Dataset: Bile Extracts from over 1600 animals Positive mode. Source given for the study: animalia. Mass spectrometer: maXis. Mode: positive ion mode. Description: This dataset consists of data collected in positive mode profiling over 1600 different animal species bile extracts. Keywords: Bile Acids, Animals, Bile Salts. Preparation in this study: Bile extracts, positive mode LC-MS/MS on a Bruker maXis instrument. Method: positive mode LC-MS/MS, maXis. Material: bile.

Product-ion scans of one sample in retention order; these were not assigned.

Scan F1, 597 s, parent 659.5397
60-100%: 291.1912. 25-60%: 226.9527 / 293.2071. 5-25%: 158.9689 / 200.9497 / 216.9271 / 292.1951 / 294.2215 / 589.5723 / 657.5281.

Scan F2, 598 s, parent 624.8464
60-100%: 622.0286. 25-60%: 216.9182 / 226.9532. 5-25%: 158.9669 / 200.9517 / 455.9894 / 478.0037 / 540.0120 / 621.9344 / 623.0406.

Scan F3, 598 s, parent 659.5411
60-100%: 291.1913. 5-25%: 158.9624 / 158.9809 / 175.1469 / 200.9544 / 216.9207 / 226.9524 / 292.1935 / 293.2079. 0-5%: 292.1425.

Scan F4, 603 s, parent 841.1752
60-100%: 839.1801 / 841.1761. 25-60%: 226.9523. 5-25%: 158.9663 / 184.0749 / 362.9259 / 430.9084 / 839.0386. 0-5%: 294.9378 / 838.9926.

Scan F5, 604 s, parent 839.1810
60-100%: 839.1810. 25-60%: 226.9527. 5-25%: 362.9281. 0-5%: 146.9818 / 158.9651 / 227.9558 / 294.9380 / 299.0565 / 355.0653 / 430.9084.

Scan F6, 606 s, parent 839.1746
60-100%: 226.9513 / 839.1683. 5-25%: 158.9646 / 184.0725 / 216.9212 / 227.9586 / 294.9380 / 362.8454 / 362.9255 / 430.9076.

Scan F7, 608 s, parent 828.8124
60-100%: 226.9506. 25-60%: 158.9659 / 184.0744 / 216.9227. 5-25%: 270.9782 / 352.8982 / 354.9200 / 362.9247 / 420.8818 / 437.1973.

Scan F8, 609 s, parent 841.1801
60-100%: 226.9521. 25-60%: 839.1840. 5-25%: 158.9629 / 294.9390 / 362.9250 / 363.9261 / 430.8971. 0-5%: 200.9461 / 227.9571 / 839.0742.

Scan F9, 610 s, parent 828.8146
60-100%: 226.9517. 25-60%: 184.0739 / 216.9255. 5-25%: 135.0007 / 158.9653 / 218.9192 / 270.9706 / 294.9432 / 362.9296 / 437.1945.

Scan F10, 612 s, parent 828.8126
60-100%: 226.9505. 25-60%: 158.9613 / 184.0726 / 216.9188 / 352.8915. 5-25%: 135.0012 / 200.9537 / 294.9316 / 430.9023 / 437.1985.

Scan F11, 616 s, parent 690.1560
60-100%: 690.1562. 5-25%: 158.9642 / 216.9217 / 226.9509 / 301.1364 / 357.0558 / 360.0188 / 361.0260 / 362.0190 / 413.2590.

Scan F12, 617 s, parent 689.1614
60-100%: 689.1592. 5-25%: 167.0559 / 225.0436 / 239.0965 / 359.0302 / 360.0303 / 361.0282. 0-5%: 357.0661 / 413.2628 / 431.0880.

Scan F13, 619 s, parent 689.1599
60-100%: 689.1573. 5-25%: 167.0537 / 225.0426 / 239.0953 / 357.0702 / 359.0245 / 360.0291 / 361.0223 / 362.0291 / 431.0887.

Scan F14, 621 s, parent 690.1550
60-100%: 690.1532. 25-60%: 226.9507 / 301.1350 / 413.2645. 5-25%: 167.0534 / 216.9213 / 360.0235 / 361.0172 / 414.2659 / 687.5537.

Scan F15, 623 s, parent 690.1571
60-100%: 690.1585. 25-60%: 216.9238 / 226.9521 / 301.1367 / 413.2655. 5-25%: 158.9651 / 319.2234 / 359.0338 / 361.0169 / 414.2671.

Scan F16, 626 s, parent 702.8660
60-100%: 226.9494. 25-60%: 158.9657. 5-25%: 294.9369 / 362.9048 / 362.9308. 0-5%: 135.0065 / 184.0698 / 227.9249 / 227.9493 / 430.9211.

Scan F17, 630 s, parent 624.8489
60-100%: 622.0242. 25-60%: 216.9260 / 226.9523. 5-25%: 158.9666 / 455.9941 / 475.9986 / 477.9815 / 540.0086 / 622.9968 / 623.0350.

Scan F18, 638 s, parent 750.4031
60-100%: 709.3795. 25-60%: 710.3857 / 711.3762. 5-25%: 134.9970 / 158.9651 / 226.9513 / 270.9812 / 413.2623 / 709.2410 / 712.3892.

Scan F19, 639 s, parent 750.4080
60-100%: 709.3823. 25-60%: 710.3822 / 711.3808. 5-25%: 216.9236 / 226.9435 / 270.9751 / 413.2581 / 709.2117 / 711.2433 / 712.3774.

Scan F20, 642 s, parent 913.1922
60-100%: 913.1877. 5-25%: 226.9528 / 270.9776 / 355.0629 / 357.0683. 0-5%: 135.0015 / 158.9647 / 225.0366 / 299.0433 / 359.0233.

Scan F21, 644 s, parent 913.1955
60-100%: 913.1922. 25-60%: 226.9528. 5-25%: 158.9612 / 200.9491 / 228.9602 / 270.9733 / 299.0366 / 355.0625 / 357.0646 / 430.9089.

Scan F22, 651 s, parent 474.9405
60-100%: 135.0022. 5-25%: 134.0105 / 200.9359 / 473.3510. 0-5%: 136.0151 / 216.9746.

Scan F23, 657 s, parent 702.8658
60-100%: 226.9509. 5-25%: 158.9667 / 294.9404 / 362.9274. 0-5%: 184.0765 / 230.9636 / 295.9422 / 305.1321 / 430.8562 / 430.9154.

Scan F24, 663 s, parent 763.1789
60-100%: 763.1807. 5-25%: 167.0552 / 226.9500 / 239.0974 / 299.0619 / 300.0618 / 301.0579 / 359.0234 / 361.0245 / 416.0273.

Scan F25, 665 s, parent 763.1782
60-100%: 763.1774. 5-25%: 167.0565 / 225.0441 / 239.0923 / 299.0606 / 300.0638 / 301.0618 / 359.0247 / 360.0282 / 361.0264.

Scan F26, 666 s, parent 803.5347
60-100%: 413.2697. 25-60%: 167.0530 / 226.9530 / 299.0579. 5-25%: 225.0458 / 239.0944 / 301.1356 / 359.0329 / 413.2052 / 414.2669.

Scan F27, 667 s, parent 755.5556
60-100%: 299.0608. 25-60%: 167.0569 / 239.0939 / 355.0685 / 359.0283. 5-25%: 225.0435 / 226.9458 / 415.0421 / 429.0932 / 503.1150.

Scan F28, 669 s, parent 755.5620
60-100%: 299.0618 / 359.0279. 25-60%: 167.0562 / 225.0418 / 226.9542 / 239.0951 / 355.0571 / 415.0386. 5-25%: 300.0629 / 344.9760.

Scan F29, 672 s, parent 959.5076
60-100%: 226.9520. 25-60%: 158.9665. 5-25%: 216.9170 / 243.9407 / 270.9701 / 294.9357 / 362.9305. 0-5%: 160.0330 / 373.2526 / 430.9082.

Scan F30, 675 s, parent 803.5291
60-100%: 413.2661. 25-60%: 226.9538. 5-25%: 146.9814 / 158.9625 / 184.0721 / 301.1419 / 362.9260 / 414.2743. 0-5%: 342.8945 / 415.2681.
